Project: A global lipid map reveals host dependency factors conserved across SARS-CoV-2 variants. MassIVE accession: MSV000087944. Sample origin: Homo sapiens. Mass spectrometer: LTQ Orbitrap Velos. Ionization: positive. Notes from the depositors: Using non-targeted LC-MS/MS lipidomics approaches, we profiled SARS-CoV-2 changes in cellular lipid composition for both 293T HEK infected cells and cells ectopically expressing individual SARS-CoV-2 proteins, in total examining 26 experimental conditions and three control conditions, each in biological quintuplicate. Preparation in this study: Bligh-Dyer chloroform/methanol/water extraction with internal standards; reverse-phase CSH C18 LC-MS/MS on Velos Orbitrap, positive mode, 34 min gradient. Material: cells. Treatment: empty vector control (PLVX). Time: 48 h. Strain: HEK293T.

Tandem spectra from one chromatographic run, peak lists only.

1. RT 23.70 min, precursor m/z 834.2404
355.0700 / 1000, 299.0619 / 672, 357.0682 / 614, 356.0708 / 559, 149.0450 / 480, 221.0845 / 453, 239.0953 / 422, 359.0288 / 339, 225.0431 / 323, 285.0096 / 301, 300.0624 / 269, 167.0555 / 228, 301.0587 / 225, 415.0373 / 220, 281.0514 / 211, 417.0353 / 189, 361.0267 / 177, 360.0294 / 169, 240.0959 / 135, 222.0856 / 129, 416.0370 / 119, 241.0925 / 115, 286.0107 / 105, 344.9760 / 102, 282.0518 / 98, 346.9740 / 90, 223.0825 / 88, 341.0166 / 88

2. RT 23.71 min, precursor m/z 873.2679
829.5144 / 1000, 731.6643 / 678, 830.5565 / 418, 732.7241 / 286, 813.5498 / 212, 854.6531 / 112, 790.7696 / 103, 687.6657 / 100, 710.5333 / 92, 688.7059 / 85, 814.6157 / 82, 591.4115 / 81, 855.5882 / 76, 788.7667 / 76, 750.6469 / 73, 836.6730 / 62, 815.5370 / 61, 514.5330 / 37, 693.4963 / 35, 561.2164 / 34, 772.7859 / 32, 749.7232 / 32, 723.3438 / 29, 856.4728 / 28, 506.4506 / 28, 812.6936 / 28, 683.5637 / 26, 578.7233 / 26

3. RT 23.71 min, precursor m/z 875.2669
689.6907 / 1000, 815.5431 / 708, 184.0030 / 426, 690.7327 / 246, 816.6151 / 200, 733.6418 / 186, 831.6468 / 129, 307.1937 / 125, 693.3126 / 94, 478.3497 / 84, 832.4084 / 81, 601.6124 / 80, 726.6211 / 76, 449.5009 / 74, 845.5269 / 62, 828.6995 / 53, 839.4280 / 51, 590.1970 / 51, 800.6191 / 48, 741.7254 / 44, 857.4489 / 41, 732.6040 / 40, 858.7833 / 38, 578.3760 / 35, 508.5035 / 30, 185.0555 / 28, 731.4855 / 28, 692.6595 / 26

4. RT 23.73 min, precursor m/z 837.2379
357.0680 / 1000, 358.0686 / 850, 356.0708 / 627, 653.6041 / 591, 301.0596 / 571, 149.0449 / 499, 355.0703 / 496, 654.6136 / 440, 300.0628 / 432, 361.0275 / 423, 221.0847 / 417, 239.0950 / 395, 359.0664 / 371, 299.0620 / 367, 302.0606 / 326, 287.0074 / 314, 225.0434 / 305, 223.0813 / 296, 777.5976 / 293, 241.0922 / 279, 362.0268 / 279, 778.6119 / 277, 146.9818 / 275, 167.0556 / 254, 222.0852 / 247, 283.0492 / 245, 417.0349 / 234, 240.0955 / 227

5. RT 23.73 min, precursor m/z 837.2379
357.1345 / 1000, 778.6848 / 872, 777.7108 / 729, 358.1282 / 611, 356.1357 / 534, 355.1573 / 383, 359.1130 / 330, 283.0758 / 267, 282.0872 / 214, 281.1318 / 160, 360.1582 / 135, 269.0794 / 132, 776.7500 / 127, 284.1806 / 125, 505.2283 / 124, 506.1478 / 120, 432.2349 / 106, 507.0698 / 85, 343.1650 / 80, 267.0564 / 78, 270.1001 / 78, 268.0965 / 78, 433.2185 / 71, 431.2427 / 64, 508.1955 / 61, 223.1110 / 61, 340.9521 / 57, 430.2257 / 51

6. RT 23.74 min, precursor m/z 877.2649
817.5822 / 1000, 735.6904 / 583, 818.7634 / 470, 736.7654 / 425, 859.6186 / 265, 184.1673 / 224, 453.1556 / 220, 819.6208 / 205, 692.8292 / 167, 789.6835 / 159, 832.0936 / 149, 508.1993 / 143, 691.9922 / 142, 565.8330 / 138, 715.2012 / 136, 841.2531 / 115, 837.1490 / 111, 693.5562 / 110, 830.9878 / 108, 810.1943 / 105, 775.7317 / 100, 465.6743 / 92, 845.6940 / 88, 300.1560 / 86, 513.5943 / 78, 534.8478 / 76, 790.4574 / 68, 823.5649 / 65

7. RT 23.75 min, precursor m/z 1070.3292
371.2303 / 1000, 371.9804 / 904, 445.1802 / 887, 355.0771 / 860, 356.1136 / 738, 429.1745 / 576, 341.0438 / 410, 446.1994 / 391, 519.0840 / 378, 504.1074 / 352, 430.2396 / 349, 907.9456 / 247, 251.0018 / 240, 520.1475 / 238, 266.9958 / 220, 370.4580 / 216, 280.9897 / 204, 983.1846 / 200, 1011.7535 / 188, 249.0558 / 164, 1003.6981 / 163, 1054.4255 / 146, 1010.6958 / 137, 503.2210 / 130, 252.1026 / 125, 282.0895 / 124, 807.7233 / 123, 342.0836 / 121

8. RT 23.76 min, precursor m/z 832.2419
355.0702 / 1000, 299.0621 / 534, 359.0286 / 335, 221.0846 / 331, 239.0952 / 329, 149.0450 / 295, 285.0100 / 265, 415.0370 / 241, 225.0431 / 228, 281.0514 / 214, 167.0556 / 142, 344.9765 / 111, 341.0176 / 97, 429.0891 / 77, 418.9955 / 74, 400.9849 / 70, 489.0571 / 29, 475.0040 / 23, 373.0794 / 22, 184.0738 / 21, 223.0640 / 21, 295.1041 / 20, 266.9987 / 18, 326.9661 / 15, 460.9516 / 15, 91.0575 / 14, 147.0659 / 11, 355.1499 / 11

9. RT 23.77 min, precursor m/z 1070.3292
354.9919 / 1000, 445.0045 / 898, 371.0708 / 645, 340.9969 / 452, 429.0618 / 403, 267.0106 / 349, 281.0234 / 331, 324.9752 / 263, 1010.5276 / 247, 503.1082 / 160, 519.2402 / 135, 981.2026 / 129, 1009.5338 / 128, 1011.7324 / 122, 987.7632 / 122, 1051.8219 / 121, 982.0778 / 109, 250.9850 / 109, 806.7661 / 108, 415.0992 / 103, 1002.6494 / 100, 575.5984 / 98, 1039.3405 / 90, 984.7796 / 89, 495.4638 / 84, 249.0295 / 84, 518.4747 / 84, 1052.9261 / 83

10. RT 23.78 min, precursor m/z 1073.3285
371.0591 / 1000, 445.0398 / 751, 372.1732 / 634, 354.9861 / 603, 356.1231 / 560, 343.0935 / 511, 431.1039 / 494, 447.0632 / 433, 357.0118 / 404, 430.1933 / 365, 374.0273 / 359, 446.0356 / 353, 341.6626 / 345, 1012.7004 / 340, 429.1669 / 321, 1056.0204 / 274, 448.1627 / 272, 791.4828 / 271, 982.8724 / 264, 519.5324 / 252, 267.0619 / 241, 282.9771 / 231, 707.2932 / 231, 373.0916 / 225, 493.3845 / 218, 985.0177 / 215, 869.5159 / 214, 418.0341 / 201

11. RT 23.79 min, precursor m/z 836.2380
357.0678 / 1000, 355.0703 / 538, 301.0591 / 520, 149.0450 / 478, 356.0711 / 448, 299.0626 / 447, 652.6025 / 438, 358.0685 / 389, 221.0851 / 373, 361.0264 / 355, 239.0951 / 305, 300.0618 / 305, 417.0359 / 299, 223.0816 / 259, 225.0434 / 252, 241.0924 / 242, 359.0679 / 242, 167.0558 / 213, 285.0103 / 211, 283.0486 / 208, 287.0071 / 206, 240.0961 / 199, 653.6055 / 187, 360.0287 / 181, 227.0403 / 179, 776.5906 / 175, 281.0512 / 169, 222.0844 / 163

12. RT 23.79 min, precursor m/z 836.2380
357.1011 / 1000, 776.6635 / 559, 355.0497 / 553, 356.1438 / 544, 777.6087 / 386, 358.0479 / 383, 359.1382 / 292, 283.0336 / 257, 281.0222 / 160, 505.2144 / 141, 282.0797 / 140, 284.0815 / 94, 431.1400 / 86, 507.0721 / 82, 267.0649 / 78, 285.0622 / 77, 269.0820 / 75, 341.0433 / 69, 343.0757 / 65, 581.2958 / 61, 430.0674 / 59, 432.0633 / 58, 652.7747 / 53, 579.2518 / 50, 503.3633 / 44, 428.9839 / 44, 504.1923 / 43, 268.0093 / 42

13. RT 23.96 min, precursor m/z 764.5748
640.6011 / 1000, 146.9820 / 362, 600.6086 / 39, 618.6185 / 31, 184.0733 / 23, 102.1277 / 20, 95.0857 / 14, 322.3478 / 14, 746.5422 / 13, 279.2688 / 12, 335.3304 / 11

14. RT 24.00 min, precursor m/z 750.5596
626.6818 / 1000, 707.6988 / 391, 692.5786 / 257, 184.1273 / 237, 364.3331 / 215, 732.6371 / 204, 652.7030 / 187, 390.3096 / 153, 625.8560 / 119, 392.3046 / 112, 690.9557 / 101, 387.1625 / 86, 733.5569 / 80, 663.6507 / 75, 630.7044 / 74, 731.8215 / 71, 705.5252 / 69, 565.5629 / 68, 563.2152 / 58, 185.1149 / 54, 651.6843 / 49, 706.9957 / 48, 689.6304 / 47, 662.8626 / 47, 619.8702 / 39, 709.5402 / 36, 446.4041 / 33, 463.2608 / 33

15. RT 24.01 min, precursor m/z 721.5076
184.0195 / 1000, 623.4838 / 574, 703.6604 / 339, 702.7012 / 277, 433.4103 / 203, 597.5175 / 196, 436.4730 / 191, 437.2278 / 178, 663.3694 / 174, 312.3155 / 161, 689.8269 / 161, 580.4971 / 133, 704.4194 / 131, 576.7339 / 125, 454.3821 / 123, 677.2920 / 115, 465.3477 / 113, 661.7695 / 96, 185.0440 / 87, 499.7744 / 86, 441.2365 / 78, 660.9177 / 76, 464.2066 / 72, 438.2588 / 70, 416.0176 / 70, 410.4074 / 69, 503.3602 / 69, 606.5774 / 68

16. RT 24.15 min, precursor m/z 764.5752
640.6328 / 1000, 721.5823 / 585, 666.6231 / 471, 746.5677 / 387, 644.6544 / 360, 665.5963 / 301, 764.5681 / 275, 643.6705 / 258, 745.6337 / 225, 497.3410 / 155, 623.6770 / 155, 617.6661 / 147, 618.6433 / 74, 441.3486 / 71, 663.6296 / 68, 747.4828 / 58, 498.3400 / 57, 523.3853 / 53, 184.1453 / 51, 639.6046 / 42, 719.8417 / 41, 704.0142 / 40, 524.4304 / 39, 641.5976 / 36, 442.4507 / 34, 705.1130 / 33, 734.2867 / 32, 510.3910 / 28

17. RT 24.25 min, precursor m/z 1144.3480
429.0066 / 1000, 371.0771 / 921, 355.1624 / 734, 445.1808 / 720, 430.1154 / 655, 341.0157 / 579, 446.2437 / 535, 281.1408 / 434, 372.1208 / 422, 356.0746 / 379, 325.0920 / 350, 267.0569 / 311, 1085.1188 / 267, 866.7166 / 244, 519.1141 / 215, 1087.1987 / 215, 520.1403 / 199, 342.1732 / 197, 251.1271 / 168, 326.7189 / 159, 1062.7972 / 152, 1060.8037 / 134, 503.1180 / 133, 251.9280 / 128, 1056.8999 / 117, 267.9594 / 108, 296.8638 / 107, 865.4647 / 89

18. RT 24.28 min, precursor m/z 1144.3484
445.1359 / 1000, 355.0185 / 930, 371.0338 / 846, 341.0104 / 549, 281.0273 / 475, 429.0672 / 384, 266.9610 / 288, 1062.6018 / 199, 1061.3397 / 138, 1084.5341 / 137, 850.1617 / 130, 892.7698 / 126, 324.9921 / 124, 503.0664 / 113, 518.4132 / 103, 1126.6854 / 103, 250.9817 / 99, 1086.2191 / 89, 519.1567 / 85, 859.6315 / 82, 1076.7814 / 72, 1099.6735 / 69, 639.1070 / 65, 802.8470 / 63, 891.7497 / 60, 962.6077 / 59, 866.4003 / 57, 819.0665 / 56

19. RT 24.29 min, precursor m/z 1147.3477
371.1397 / 1000, 445.1217 / 818, 1065.7805 / 729, 355.1840 / 728, 446.1393 / 597, 372.2103 / 589, 447.2498 / 556, 1099.0076 / 494, 1088.9951 / 488, 1060.1370 / 434, 1087.8970 / 394, 267.1592 / 369, 1022.7851 / 365, 429.1823 / 351, 997.7130 / 349, 1062.6903 / 340, 430.0273 / 332, 432.2036 / 327, 892.7813 / 318, 862.5934 / 299, 999.5997 / 292, 430.9683 / 280, 1086.9231 / 277, 520.1641 / 270, 1059.0686 / 267, 1054.0979 / 266, 840.8249 / 258, 251.9845 / 255

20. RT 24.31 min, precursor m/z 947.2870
886.6971 / 1000, 563.5867 / 822, 805.7369 / 820, 862.5732 / 770, 609.6033 / 741, 887.6267 / 734, 478.4453 / 720, 660.9379 / 562, 506.2660 / 487, 241.0632 / 425, 932.7978 / 416, 844.3035 / 395, 665.9246 / 321, 890.6414 / 293, 888.5974 / 289, 929.8442 / 135, 635.6939 / 96, 922.4836 / 78

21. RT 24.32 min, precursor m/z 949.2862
919.4990 / 1000, 866.7931 / 682, 910.8959 / 578, 933.1146 / 536, 890.8589 / 497, 940.2278 / 462, 835.6297 / 442, 881.7095 / 423, 888.5649 / 321, 930.9977 / 303, 867.8324 / 270, 803.5441 / 203, 581.3565 / 188, 633.7661 / 175, 641.7305 / 132, 779.5546 / 94

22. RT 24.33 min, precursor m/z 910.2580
431.1332 / 1000, 433.0822 / 471, 430.0668 / 470, 432.1338 / 470, 357.0129 / 427, 429.0457 / 401, 343.1031 / 339, 355.1138 / 321, 356.0375 / 312, 341.1472 / 278, 359.0208 / 222, 283.0791 / 191, 893.0121 / 163, 281.1155 / 159, 282.0716 / 142, 358.0757 / 142, 342.0460 / 131, 345.0688 / 101, 505.1604 / 89, 579.1251 / 87, 267.9183 / 69, 343.9980 / 59, 269.2021 / 58, 506.0645 / 57, 221.1135 / 52, 284.1335 / 51, 266.2060 / 45, 579.9758 / 45

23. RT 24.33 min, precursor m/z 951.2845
893.7411 / 1000, 892.8684 / 434, 866.8063 / 285, 891.7791 / 135, 932.7743 / 124, 492.2495 / 114, 933.9990 / 79, 865.8218 / 62, 915.5499 / 57, 834.9508 / 47, 833.7444 / 43, 832.5110 / 42, 914.7113 / 35, 817.9594 / 35, 767.5806 / 33, 779.4003 / 26, 889.1968 / 23, 345.9684 / 22, 805.7158 / 21, 451.4356 / 18, 304.9493 / 17, 912.5918 / 12, 279.2957 / 12, 900.8215 / 11, 641.0624 / 10

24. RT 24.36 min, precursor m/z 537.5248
281.2454 / 1000, 297.3282 / 507, 225.2177 / 503, 263.2710 / 372, 141.1297 / 327, 239.2037 / 318, 169.1596 / 256, 127.1221 / 240, 155.1679 / 197, 99.0798 / 158, 113.1445 / 145, 123.1388 / 110, 279.9908 / 93, 519.5577 / 81, 137.1718 / 65, 125.1536 / 61, 193.2442 / 36, 520.2484 / 31, 111.1156 / 25, 207.2445 / 19, 269.3250 / 19, 313.2940 / 18, 197.2137 / 14, 125.9857 / 13, 262.2609 / 13, 477.0622 / 12, 152.9601 / 11, 167.2031 / 10

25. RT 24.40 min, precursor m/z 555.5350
268.3313 / 1000, 537.6348 / 930, 341.3839 / 432, 538.4938 / 307, 315.3031 / 224, 436.4564 / 217, 164.1504 / 155, 373.3370 / 146, 497.5378 / 131, 309.2211 / 129, 510.7227 / 117, 513.4980 / 109, 514.7032 / 107, 302.3078 / 90, 134.0784 / 60, 283.3366 / 60, 325.3580 / 58, 499.6776 / 51, 417.4781 / 45, 387.3552 / 36, 401.4110 / 25, 271.9471 / 20, 381.4029 / 19, 536.8749 / 12

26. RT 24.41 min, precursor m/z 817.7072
184.0243 / 1000, 185.0328 / 202, 798.6898 / 174, 799.7643 / 155, 186.0908 / 46

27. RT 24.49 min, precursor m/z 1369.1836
821.5940 / 1000, 547.4667 / 543, 768.5078 / 458, 795.5304 / 300, 822.4386 / 285, 1087.0428 / 251, 804.7552 / 240, 493.5474 / 220, 1133.0344 / 203, 875.6619 / 203, 576.2492 / 199, 1351.1986 / 176, 849.3948 / 114, 794.5277 / 33

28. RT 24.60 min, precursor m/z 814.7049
184.0734 / 1000, 265.2720 / 270, 264.2681 / 229, 266.2761 / 117, 796.5799 / 107, 185.0761 / 78, 283.2821 / 43, 260.7626 / 42, 231.1849 / 41, 173.0352 / 40, 783.3058 / 39, 264.3326 / 39, 90.1241 / 39, 120.9414 / 35

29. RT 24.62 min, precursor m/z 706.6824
184.0732 / 1000, 580.3665 / 327, 454.2209 / 207, 620.6173 / 97, 555.1707 / 96, 669.4669 / 95, 314.2437 / 92, 589.9008 / 87, 238.9418 / 85, 574.6052 / 85, 141.1579 / 83, 127.0407 / 82, 170.0360 / 82, 221.2683 / 82, 195.1579 / 82, 141.9049 / 79, 108.9722 / 75, 133.9856 / 73

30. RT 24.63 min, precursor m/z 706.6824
580.4309 / 1000, 675.7816 / 429, 184.0744 / 420, 688.6144 / 415, 579.5012 / 266, 648.6970 / 234, 689.6782 / 228, 630.7111 / 192, 357.2263 / 145, 420.4521 / 127, 676.6995 / 112, 356.4147 / 110, 575.6646 / 96, 565.8041 / 86, 433.3782 / 82, 646.8540 / 73, 381.3565 / 64, 651.7477 / 62, 652.6734 / 55, 551.7251 / 51, 590.7675 / 48, 339.2488 / 41, 313.0303 / 38, 454.6920 / 32, 520.4580 / 31, 623.5095 / 30, 470.2225 / 29, 404.3776 / 28

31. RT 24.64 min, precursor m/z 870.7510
794.6769 / 1000, 812.7106 / 246, 632.7650 / 179, 812.0705 / 130, 184.0449 / 116, 650.5501 / 112, 811.0666 / 42, 795.4097 / 20, 793.2925 / 15, 824.6967 / 12, 813.6536 / 11

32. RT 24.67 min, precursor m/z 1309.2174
1023.5585 / 1000, 1276.6039 / 107

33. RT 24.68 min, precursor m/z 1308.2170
1143.7539 / 1000, 1290.3765 / 929, 1291.0012 / 782, 1220.0491 / 472, 1218.3962 / 462, 703.3118 / 264, 1187.4827 / 215, 643.3682 / 213, 1217.3633 / 140, 1274.7312 / 83

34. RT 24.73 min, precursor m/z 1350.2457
1112.6038 / 1000, 1332.7104 / 928, 1298.8921 / 848, 1318.4677 / 437, 1291.1173 / 189, 1320.6233 / 177, 1303.7854 / 89

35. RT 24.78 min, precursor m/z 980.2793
299.0620 / 1000, 359.0286 / 923, 355.0705 / 774, 225.0433 / 622, 221.0849 / 588, 149.0451 / 515, 239.0953 / 508, 415.0363 / 426, 281.0515 / 329, 285.0103 / 302, 341.0177 / 296, 429.0906 / 256, 167.0560 / 255, 344.9752 / 175, 418.9970 / 106, 400.9872 / 94, 227.0233 / 58, 475.0041 / 55, 461.3142 / 52, 821.4868 / 37, 758.0146 / 36, 299.0926 / 33, 852.5986 / 33, 100.0239 / 32, 714.5112 / 31, 376.9730 / 30, 506.4722 / 29, 342.9994 / 28

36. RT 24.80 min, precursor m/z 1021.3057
711.4661 / 1000, 430.4207 / 319, 712.4821 / 221, 725.7908 / 218, 961.7831 / 194, 739.7010 / 155, 963.7393 / 140, 1003.2784 / 125, 416.2253 / 123, 459.3283 / 100, 591.7323 / 100, 988.9816 / 87, 740.8406 / 82, 999.4818 / 74, 413.9921 / 74, 433.0895 / 74, 528.5674 / 67, 613.5587 / 63, 615.1727 / 57, 378.3396 / 52, 939.9139 / 47, 962.7867 / 45, 332.3159 / 45, 994.8295 / 43, 991.0079 / 38, 853.7833 / 38, 627.6535 / 37, 938.5797 / 35

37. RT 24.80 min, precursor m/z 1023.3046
963.7119 / 1000, 994.8245 / 822, 712.6202 / 515, 1005.0260 / 435, 713.7454 / 353, 993.9097 / 308, 782.5686 / 302, 940.9554 / 273, 889.9124 / 266, 938.8150 / 232, 419.3690 / 217, 686.8439 / 214, 446.2503 / 173, 530.3691 / 150, 985.0967 / 147, 570.6331 / 131, 1005.9323 / 107, 605.1699 / 104, 880.7226 / 104, 445.4528 / 101, 740.6656 / 98, 783.5065 / 95, 283.3375 / 88, 921.6710 / 69, 840.1183 / 67, 444.3235 / 65, 418.3298 / 61, 377.1355 / 60

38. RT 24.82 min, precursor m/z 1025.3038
966.1545 / 1000, 1010.8036 / 639, 907.4688 / 385, 938.2867 / 379, 651.0940 / 354, 713.5895 / 227, 911.7896 / 206, 996.8700 / 206, 645.5570 / 201, 1008.1573 / 192, 716.7034 / 182, 998.0241 / 179, 881.7853 / 167, 768.7006 / 105, 741.6727 / 104, 388.2230 / 56, 802.8986 / 38, 995.8163 / 34, 715.3836 / 28

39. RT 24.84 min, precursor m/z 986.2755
986.2771 / 1000, 283.1180 / 132, 431.1717 / 103, 507.1154 / 72, 506.1517 / 69, 505.1493 / 62, 433.1324 / 62, 341.0646 / 60, 434.1141 / 59, 432.2036 / 58, 343.0609 / 56, 280.9587 / 51, 430.0596 / 50, 284.0327 / 45, 357.1488 / 39, 358.0360 / 31, 429.1517 / 30, 345.0549 / 28, 504.3426 / 26, 968.9657 / 25, 282.1010 / 23, 344.0731 / 23, 508.0566 / 21, 285.1973 / 21, 967.8878 / 20, 360.1982 / 20, 356.0055 / 18, 417.0960 / 18

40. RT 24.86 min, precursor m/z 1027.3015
1010.1821 / 1000, 1008.7765 / 942, 985.3837 / 931, 967.7265 / 558, 853.9484 / 534, 788.6466 / 533, 841.9789 / 498, 310.2654 / 471, 561.5164 / 466, 674.4739 / 449, 717.6881 / 431, 774.1332 / 422, 713.5499 / 421, 429.8493 / 417, 503.1587 / 413, 899.9018 / 407, 904.3922 / 402, 757.6122 / 381, 744.7239 / 377, 894.0222 / 370, 286.0074 / 363, 726.9278 / 358, 460.0161 / 325, 714.4199 / 324, 825.7726 / 320, 427.2194 / 306, 266.9698 / 299, 705.2175 / 284

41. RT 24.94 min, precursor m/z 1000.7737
1000.7806 / 1000, 982.8320 / 339, 736.5834 / 135, 983.7710 / 120, 817.7988 / 92, 764.5789 / 92, 476.3669 / 74, 830.6636 / 66, 940.7978 / 65, 504.3066 / 62, 984.8664 / 45, 942.7376 / 42, 981.9169 / 42, 868.7571 / 41, 869.6583 / 36, 856.7548 / 35, 939.9205 / 35, 854.8320 / 33, 932.5833 / 32, 968.9301 / 28, 430.2436 / 27, 953.0464 / 27, 884.6564 / 23, 816.7244 / 23, 941.6838 / 23, 401.4736 / 23, 826.9879 / 23, 746.8286 / 22

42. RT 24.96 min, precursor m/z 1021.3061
553.6191 / 1000, 674.5024 / 740, 617.2714 / 699, 729.5969 / 684, 553.1937 / 663, 696.3403 / 650, 124.0763 / 635, 421.8736 / 634, 97.9361 / 625, 210.9973 / 620, 347.2262 / 617, 620.3766 / 617, 112.1020 / 580, 425.3590 / 580, 440.2451 / 579, 309.6627 / 570, 614.4726 / 568, 144.9340 / 557, 91.8642 / 511

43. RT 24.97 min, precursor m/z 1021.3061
988.9669 / 1000, 961.6219 / 996, 1002.8580 / 328, 989.9816 / 257, 936.7162 / 253, 606.6791 / 223, 963.7624 / 222, 627.8314 / 211, 853.8092 / 204, 469.3889 / 189, 962.8077 / 164, 470.3029 / 162, 977.5020 / 162, 879.7625 / 151, 738.7047 / 145, 938.6827 / 143, 1003.6931 / 142, 875.7626 / 136, 605.7111 / 123, 975.5938 / 122, 357.0569 / 105, 717.6285 / 105, 939.6431 / 104, 732.5745 / 98, 991.3838 / 95, 837.7992 / 92, 857.6283 / 88, 830.6852 / 87

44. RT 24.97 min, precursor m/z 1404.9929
1386.8000 / 1000, 1012.6088 / 579, 1369.1016 / 520, 812.5348 / 504, 1345.0049 / 442, 1362.0720 / 437, 1315.9810 / 413, 1044.6876 / 402, 1136.3068 / 394, 1322.9834 / 363, 1314.1888 / 350, 957.7410 / 337, 1315.0286 / 332, 1048.7717 / 313, 996.8002 / 290, 870.3011 / 279, 1127.0802 / 272, 1376.6942 / 265, 531.4236 / 250, 1371.1051 / 237, 1309.0239 / 223, 829.1477 / 212, 1219.9910 / 194, 830.6190 / 167, 454.9412 / 148, 547.8536 / 127

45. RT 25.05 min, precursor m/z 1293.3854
1276.2142 / 1000, 1042.8998 / 543, 1078.2157 / 536, 355.1590 / 463, 915.4894 / 373, 1211.9775 / 365, 1150.5858 / 362, 1096.0543 / 319, 1272.6603 / 300, 1260.9019 / 297, 693.8459 / 297, 1257.9048 / 291, 341.0274 / 283, 951.9272 / 271, 1239.1311 / 269, 447.2581 / 261, 415.4265 / 258, 946.8347 / 256, 917.7030 / 255, 1211.2854 / 252, 594.1079 / 240, 357.1039 / 232, 1049.1310 / 226, 1039.9983 / 226, 985.2488 / 199, 1111.1494 / 198, 519.7767 / 198, 1212.7869 / 190

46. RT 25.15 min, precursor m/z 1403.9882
1040.0024 / 1000, 547.6671 / 751, 615.6968 / 547, 1314.5442 / 525, 857.7985 / 491, 1163.2897 / 428, 1059.4987 / 391, 1068.8436 / 329, 887.4709 / 256, 852.5997 / 230, 1162.1045 / 183, 825.5487 / 123, 882.6748 / 78, 1346.3163 / 64

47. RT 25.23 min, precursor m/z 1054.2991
299.0622 / 1000, 355.0704 / 933, 359.0287 / 672, 239.0957 / 549, 221.0848 / 490, 225.0434 / 477, 149.0453 / 469, 285.0107 / 428, 281.0520 / 366, 415.0379 / 271, 167.0556 / 248, 341.0177 / 222, 184.0739 / 205, 344.9766 / 177, 429.0913 / 121, 418.9938 / 96, 400.9835 / 68, 324.0631 / 43, 295.1034 / 38, 469.4767 / 29, 364.7291 / 27, 451.4951 / 27, 755.9311 / 27, 298.0638 / 27, 489.0552 / 26, 475.0055 / 26, 948.6042 / 25, 711.0609 / 25

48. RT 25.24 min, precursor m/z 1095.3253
1036.8716 / 1000, 708.4270 / 973, 1074.9208 / 484, 1013.6301 / 476, 1063.7609 / 416, 785.9590 / 413, 900.7489 / 290, 1038.7819 / 277, 303.3287 / 246, 786.6976 / 175, 1051.8431 / 160, 1078.1418 / 142, 901.5051 / 125, 704.7734 / 94, 1079.9320 / 77, 788.9587 / 27

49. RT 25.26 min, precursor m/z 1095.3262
785.6425 / 1000, 1076.0122 / 638, 495.3436 / 413, 998.8026 / 375, 430.4975 / 341, 869.6930 / 333, 1077.8539 / 182, 1007.1365 / 180, 1035.6281 / 159, 934.3710 / 79

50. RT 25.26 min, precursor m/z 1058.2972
357.0291 / 1000, 355.0544 / 805, 356.0729 / 613, 280.9619 / 492, 505.0930 / 424, 431.0332 / 383, 281.9796 / 340, 358.0208 / 328, 283.0901 / 301, 429.0357 / 272, 504.1054 / 198, 430.0423 / 195, 432.1284 / 178, 506.1539 / 177, 359.1548 / 175, 343.0700 / 152, 340.9863 / 149, 266.9893 / 124, 267.9281 / 111, 503.1141 / 99, 268.9882 / 95, 249.8602 / 92, 417.0753 / 82, 341.9052 / 79, 415.1061 / 64, 251.0091 / 63, 285.0511 / 61, 324.9403 / 60

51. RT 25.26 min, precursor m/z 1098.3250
1080.9473 / 1000, 1016.5751 / 900, 962.7170 / 755, 910.7622 / 718, 1062.5394 / 605, 1039.9424 / 473, 838.4282 / 308, 995.5297 / 111, 1091.5160 / 95, 790.4871 / 84
